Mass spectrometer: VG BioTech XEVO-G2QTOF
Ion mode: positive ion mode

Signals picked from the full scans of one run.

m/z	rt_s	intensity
147.082	399	8.4e1
173.094	399	3.7e1
185.096	399	3.0e1
541.248	405	4.2e1
401.170	462	3.9e1
495.199	462	1.1e2
167.085	462	2.5e1
511.196	464	3.0e3
493.185	464	1.8e3
451.170	464	4.0e2
171.077	464	1.8e2
157.101	464	5.9e1
301.123	464	3.4e1
253.084	464	6.6e1
429.168	465	1.2e2
447.187	465	8.1e1
495.190	465	3.7e1
475.180	466	2.2e2
267.263	654	7.1e1
624.280	667	6.5e1
592.275	671	4.1e2
533.256	671	7.3e2
593.275	671	5.3e3
534.273	671	1.7e2
461.218	671	1.6e2
459.210	671	5.9e1
142.122	678	3.1e2
111.078	678	7.1e1
101.072	679	8.1e1
84.081	682	4.2e1
547.269	684	1.7e3
461.233	684	3.7e2
607.292	684	1.2e4
608.242	684	1.2e2
579.312	684	4.4e1
460.229	685	2.6e2
473.224	685	1.0e2
462.227	685	1.7e2
610.308	686	1.4e2
519.261	686	8.4e1
142.120	697	3.2e2
142.124	699	3.1e2
101.070	700	5.6e1
111.077	726	4.1e1
142.120	734	1.9e2
142.121	741	2.1e2
142.120	748	2.1e2
103.954	756	5.1e1
101.070	760	4.1e1
103.959	765	2.3e1
111.019	768	3.3e2
97.968	805	4.1e1
97.967	831	5.6e1
97.965	853	3.0e1
97.970	886	4.2e1
97.966	897	4.0e1
